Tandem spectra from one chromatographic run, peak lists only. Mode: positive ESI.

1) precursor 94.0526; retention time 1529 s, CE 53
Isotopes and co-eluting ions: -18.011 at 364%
54.726, 98; 56.758, 90; 56.844, 83; 58.154, 89; 63.829, 87; 77.178, 100; 86.700, 89

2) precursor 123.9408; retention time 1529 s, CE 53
59.068, 28; 77.091, 100; 120.841, 18

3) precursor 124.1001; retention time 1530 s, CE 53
54.049, 7; 59.068, 26; 62.001, 10; 69.924, 8; 77.091, 100

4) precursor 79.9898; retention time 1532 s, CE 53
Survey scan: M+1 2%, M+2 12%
51.504, 60; 53.003, 59; 56.574, 63; 64.116, 74; 73.862, 100

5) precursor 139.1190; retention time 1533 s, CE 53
66.942, 23; 92.004, 60; 92.110, 100; 121.040, 37; 127.040, 22

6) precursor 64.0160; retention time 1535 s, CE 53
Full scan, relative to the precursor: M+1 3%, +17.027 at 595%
50.233, 98; 51.015, 80; 60.141, 84; 64.018, 100

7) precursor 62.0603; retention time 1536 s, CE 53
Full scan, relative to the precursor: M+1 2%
62.060, 100

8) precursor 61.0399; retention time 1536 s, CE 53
61.029, 16; 61.040, 100; 61.084, 100

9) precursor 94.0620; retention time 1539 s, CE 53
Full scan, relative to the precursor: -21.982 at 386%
59.198, 33; 61.037, 27; 61.606, 28; 83.609, 30; 94.062, 100

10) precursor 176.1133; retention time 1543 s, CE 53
57.052, 3; 85.074, 3; 92.005, 2; 98.078, 6; 100.094, 4; 101.070, 8; 111.081, 38; 129.105, 100; 140.079, 3; 146.153, 2

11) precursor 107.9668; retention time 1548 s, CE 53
63.000, 100; 64.039, 22; 65.899, 21; 72.081, 37

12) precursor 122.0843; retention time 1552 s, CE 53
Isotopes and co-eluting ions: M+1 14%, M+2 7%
63.919, 2; 75.076, 100; 78.983, 2; 79.054, 4; 80.948, 3; 95.049, 3; 103.054, 3; 105.070, 34; 122.085, 19

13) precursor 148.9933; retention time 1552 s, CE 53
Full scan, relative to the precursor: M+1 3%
53.549, 78; 54.431, 61; 59.333, 72; 59.660, 56; 66.284, 62; 67.995, 59; 68.082, 77; 74.721, 63; 89.470, 100; 98.184, 75; 107.967, 88

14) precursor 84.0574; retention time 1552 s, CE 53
50.333, 45; 50.770, 35; 56.050, 100; 68.822, 41; 73.827, 45

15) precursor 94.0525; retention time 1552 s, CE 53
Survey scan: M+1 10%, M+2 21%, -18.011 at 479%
52.019, 82; 89.321, 100

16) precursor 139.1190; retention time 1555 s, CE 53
74.087, 13; 92.110, 100; 100.025, 9; 121.039, 16

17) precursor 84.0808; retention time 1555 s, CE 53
56.050, 24; 84.081, 100

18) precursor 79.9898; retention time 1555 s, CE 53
54.799, 97; 58.842, 88; 64.529, 100

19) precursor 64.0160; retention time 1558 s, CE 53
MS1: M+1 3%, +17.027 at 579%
59.426, 37; 64.018, 100

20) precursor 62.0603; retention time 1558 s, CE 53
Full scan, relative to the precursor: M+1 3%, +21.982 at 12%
58.126, 9; 62.060, 100

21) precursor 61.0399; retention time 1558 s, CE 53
52.375, 11; 61.040, 100

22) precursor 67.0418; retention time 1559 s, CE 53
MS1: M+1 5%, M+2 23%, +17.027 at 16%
66.034, 58; 67.029, 100

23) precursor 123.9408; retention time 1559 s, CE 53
59.068, 33; 60.067, 14; 61.030, 14; 77.091, 100; 80.049, 18; 81.053, 17; 92.001, 21; 120.108, 17

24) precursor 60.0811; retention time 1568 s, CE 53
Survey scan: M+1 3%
60.045, 3; 60.047, 1; 60.056, 2; 60.081, 100

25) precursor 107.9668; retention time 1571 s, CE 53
63.000, 100; 72.081, 21

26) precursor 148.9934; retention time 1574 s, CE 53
54.161, 49; 69.667, 52; 92.002, 67; 107.967, 100; 147.060, 57

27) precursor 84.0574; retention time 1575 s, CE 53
56.050, 100; 67.062, 31

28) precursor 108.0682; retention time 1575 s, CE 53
63.000, 100; 70.061, 21

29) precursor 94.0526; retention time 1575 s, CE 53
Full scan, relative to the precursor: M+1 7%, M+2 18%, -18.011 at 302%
52.019, 82; 63.239, 45; 63.479, 46; 86.595, 49; 94.053, 100

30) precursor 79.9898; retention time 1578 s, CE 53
52.610, 91; 52.919, 92; 62.033, 100; 71.351, 100; 71.427, 92

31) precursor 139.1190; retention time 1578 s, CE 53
92.004, 19; 92.110, 100; 93.044, 17; 121.040, 14

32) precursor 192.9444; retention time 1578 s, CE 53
82.086, 68; 92.004, 100; 129.979, 86; 152.064, 99

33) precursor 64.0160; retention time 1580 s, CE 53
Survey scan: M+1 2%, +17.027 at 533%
64.018, 100

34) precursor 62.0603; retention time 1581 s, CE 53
50.650, 5; 55.557, 7; 62.060, 100

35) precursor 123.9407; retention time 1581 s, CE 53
77.091, 100; 81.053, 18

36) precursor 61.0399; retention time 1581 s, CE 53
50.399, 9; 54.218, 9; 61.040, 100

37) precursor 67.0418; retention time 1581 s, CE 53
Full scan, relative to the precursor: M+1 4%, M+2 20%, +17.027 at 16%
50.747, 100; 51.087, 92

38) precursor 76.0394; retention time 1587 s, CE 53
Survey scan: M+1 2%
58.065, 100

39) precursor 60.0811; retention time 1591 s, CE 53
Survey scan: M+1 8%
60.045, 5; 60.056, 2; 60.081, 100

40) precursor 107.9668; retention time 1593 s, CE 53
63.000, 100; 72.081, 20

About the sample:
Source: Mus musculus
Acquired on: Thermo Q Exactive Orbitrap
Material: duodenum intestinal content
Dose: 3 µg per mouse
Treatment: intracerebroventricular leptin
Time: 4 h after injection
Run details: treatment group: Leptin; sample source: Intestinal content
Study: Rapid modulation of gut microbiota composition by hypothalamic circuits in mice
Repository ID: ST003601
